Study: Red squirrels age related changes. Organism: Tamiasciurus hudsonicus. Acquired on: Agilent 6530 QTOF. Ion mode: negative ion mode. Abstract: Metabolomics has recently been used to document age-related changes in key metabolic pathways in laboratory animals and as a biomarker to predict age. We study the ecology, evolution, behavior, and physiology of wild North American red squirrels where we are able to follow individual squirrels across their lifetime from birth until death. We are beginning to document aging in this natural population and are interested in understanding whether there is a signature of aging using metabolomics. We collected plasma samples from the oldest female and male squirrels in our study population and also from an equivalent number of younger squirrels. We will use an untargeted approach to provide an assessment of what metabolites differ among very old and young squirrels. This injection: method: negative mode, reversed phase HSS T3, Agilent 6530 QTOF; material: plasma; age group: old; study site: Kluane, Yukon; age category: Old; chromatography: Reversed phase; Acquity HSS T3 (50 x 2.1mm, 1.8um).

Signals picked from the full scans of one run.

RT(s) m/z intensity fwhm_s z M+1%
1483 661.505 1.8e3 3 1 46
1483 763.549 1.7e3 3 - -
1483 128.950 3.8e3 6 - -
1483 512.281 3.0e3 6 1 50
1483 504.249 2.7e3 5 - -
1483 836.575 2.6e3 6 1 47
1483 909.576 1.9e3 6 - -
1484 566.249 1.7e3 6 1 39
1485 628.553 3.2e3 7 1 42
1485 786.566 2.2e3 5 1 54
1485 846.557 3.1e3 4 1 49
1485 776.586 1.8e3 4 - -
1486 884.560 4.4e3 4 - -
1486 922.578 4.0e3 3 1 62
1486 806.549 4.4e3 3 1 55
1487 147.926 1.9e3 18 - -
1487 698.513 1.2e4 5 1 42
1488 819.554 9.1e3 4 - -
1489 820.548 8.0e3 5 - -
1489 596.526 2.8e3 5 1 44
1490 914.523 2.0e3 9 - -
1490 898.569 1.8e3 6 - -
1490 812.580 1.1e4 5 1 50
1490 712.528 6.9e3 5 1 47
1491 801.611 5.7e3 4 - -
1491 802.595 3.4e3 3 - -
1492 862.585 2.7e3 4 - -
1493 788.581 7.7e3 6 1 46
1493 888.561 1.8e3 9 - -
1494 890.523 2.9e3 6 1 60
1494 700.528 1.0e4 4 1 45
1495 102.939 1.8e3 10 - -
1495 435.345 2.4e3 4 1 30
1495 496.287 2.2e3 4 - -
1496 367.358 5.4e3 4 1 27
1496 940.548 2.6e3 5 1 56
1496 824.580 2.5e3 4 1 70
1496 174.954 4.1e3 35 - -
1496 843.594 2.6e3 12 - -
1496 362.946 1.8e3 7 1 36
1497 231.931 2.4e3 9 - -
1497 159.947 2.0e3 15 - -
1498 906.585 3.1e3 5 1 50
1499 946.580 9.6e3 5 1 56
1499 868.565 8.4e3 5 1 58
1499 964.540 2.1e3 5 - -
1500 163.898 2.4e3 8 - -
1500 858.533 2.2e3 3 1 72
1500 793.560 2.1e3 4 - -
1500 789.612 3.2e3 4 - -
1500 119.908 1.9e3 9 - -
1500 818.545 1.8e3 3 - -
1501 898.578 4.4e3 3 1 45
1501 814.597 7.6e3 4 1 50
1501 842.590 4.9e3 12 - -
1501 820.563 4.8e3 4 1 51
1502 762.544 8.0e3 6 1 55
1502 922.579 7.3e3 4 1 55
1502 599.489 1.9e3 5 1 46
1502 712.529 5.9e3 4 1 48
1502 649.460 2.0e3 4 1 44
1503 940.536 2.7e3 5 1 68
1503 774.544 1.1e4 5 1 51
1503 659.489 9.8e3 4 1 45
1503 754.542 2.1e3 6 1 46
1503 778.542 2.0e3 3 1 60
1503 794.566 1.8e3 5 1 46
1505 804.558 3.4e3 6 1 53
1506 834.533 1.7e3 4 1 51
1508 818.577 1.9e3 8 - -
1509 816.556 2.0e3 6 1 57
1510 713.532 1.6e3 4 - -
1510 714.543 7.8e3 5 1 44
1511 810.528 2.5e3 5 1 48
1511 774.545 1.0e4 5 1 50
1511 776.558 6.1e3 5 1 45
1511 916.539 3.4e3 15 1 69
1511 780.554 3.3e3 5 1 63
1511 132.944 2.1e3 5 - -
1512 842.590 3.2e3 5 1 64
1512 600.512 2.9e3 4 1 41
1513 794.566 2.4e3 6 1 53
1513 147.927 2.1e3 10 - -
1514 881.609 7.6e3 5 1 82
1514 922.580 2.7e3 10 1 48
1514 792.553 4.2e3 3 1 48
1514 159.949 2.1e3 8 - -
1514 870.583 1.9e3 6 1 47
1514 948.594 1.9e3 5 1 56
1514 764.572 1.7e3 5 1 40
1515 966.564 3.1e3 10 1 65
1515 115.955 1.7e3 113 - -
1516 174.951 3.9e3 5 - -
1516 888.558 3.2e3 12 - -
1517 231.931 3.2e3 63 - -
1517 858.616 8.9e3 5 - -
1517 802.592 1.8e3 3 1 65
1517 808.565 1.7e3 5 1 53
1518 859.609 3.3e3 5 - -
1518 886.575 2.5e3 6 - -
1518 926.603 1.7e3 4 - -
1519 864.609 2.2e3 5 1 44
1520 362.946 2.8e3 11 - -
1520 882.589 4.2e3 3 1 56
1520 804.572 3.3e3 6 1 52
1520 862.589 3.1e3 5 1 56
1520 165.895 2.7e3 9 - -
1521 348.954 1.7e3 11 - -
1521 794.534 4.9e3 4 1 42
1521 936.594 3.5e3 5 1 60
1522 840.612 4.4e3 7 1 55
1522 860.569 1.9e3 18 1 55
1522 174.953 4.2e3 21 - -
1522 842.546 2.6e3 3 1 44
1523 790.596 6.7e3 5 1 51
1523 892.606 2.4e3 6 1 54
1524 992.579 2.7e3 17 1 59
1524 780.560 2.6e3 4 1 44
1524 102.941 2.0e3 17 - -
1524 675.478 1.7e3 5 1 48
1525 803.628 1.1e4 5 1 55
1525 685.505 2.5e3 4 1 54
1525 871.602 2.6e3 8 - -
1526 147.927 2.5e3 10 - -
1526 85.947 1.7e3 24 - -
1526 948.594 3.5e3 6 1 59
1527 768.555 1.0e4 8 1 50
1527 838.597 5.2e3 5 1 62
1527 870.584 3.9e3 3 - -
1527 872.589 2.1e3 4 1 49
1527 636.558 4.1e3 4 1 45
1527 756.557 2.1e3 5 1 49
1528 134.889 2.2e3 4 - -
1528 661.505 5.5e3 6 1 44
1529 651.477 4.9e3 5 1 43
1529 942.554 3.9e3 12 1 64
1530 859.601 4.9e3 9 - -
1530 818.536 3.6e3 6 1 54
1531 780.554 2.0e3 6 1 54
1531 936.592 3.3e3 6 1 48
1532 806.591 8.8e3 6 1 48
1532 937.593 2.0e3 6 1 41
1532 864.611 5.9e3 5 1 50
1532 914.570 2.6e3 15 - -
1532 874.579 1.8e3 7 1 56
1533 814.596 1.9e3 7 - -
1534 656.585 2.3e3 5 1 45
1535 794.535 1.9e3 5 1 61
1535 646.554 1.7e3 7 1 36
1535 173.926 8.5e3 4 - -
1535 834.576 5.5e3 5 1 54
1535 339.200 4.6e3 39 - -
1536 912.591 7.9e3 6 1 56
1536 930.549 2.6e3 6 1 53
1536 980.576 2.5e3 6 1 58
1536 597.304 2.1e3 10 1 37
1536 902.562 2.4e3 6 1 54
1536 348.949 1.7e3 9 - -
1537 131.047 1.8e3 39 - -
1538 174.954 4.2e3 12 - -
1538 136.893 2.1e3 17 - -
1538 153.868 2.0e3 10 - -
1538 207.923 1.8e3 6 - -
1539 976.585 2.9e3 5 1 46
1539 898.578 2.5e3 5 1 68
1539 614.529 1.9e3 5 1 53
1539 908.601 7.6e3 5 1 61
1539 830.590 7.4e3 6 1 55
1539 926.561 2.8e3 3 1 56
1539 651.479 1.7e3 5 1 60
1540 624.558 2.1e3 6 1 45
1540 651.474 2.0e3 7 1 52
1540 888.551 1.9e3 7 1 56
1541 820.551 5.9e3 6 1 57
1542 919.557 3.2e3 9 - -
1543 147.927 2.1e3 8 - -
1543 802.575 1.6e3 5 - -
1544 129.936 1.1e4 42 - -
1544 902.592 3.4e3 9 - -
1544 744.555 9.1e3 4 1 51
1544 918.554 4.3e3 9 - -
1545 174.951 3.7e3 4 - -
1546 882.622 6.1e3 10 1 63
1546 890.565 3.4e3 12 1 56
1546 968.580 4.0e3 13 1 60
1546 884.608 3.8e3 9 1 48
1546 796.549 3.5e3 6 1 54
1547 962.564 1.8e3 11 - -
1547 892.567 1.7e3 12 - -
1548 950.604 1.7e3 10 1 59
1549 855.657 6.0e3 6 1 63
1550 866.626 1.7e3 7 1 68
1550 415.226 1.7e3 18 - -
1550 845.623 1.6e3 7 - -
1550 854.595 1.7e3 31 - -
1550 348.952 1.6e3 10 - -
1551 778.574 3.2e3 6 1 53
1552 362.946 3.6e3 27 1 33
1552 164.923 1.7e3 5 - -
1554 817.638 2.3e3 7 1 54
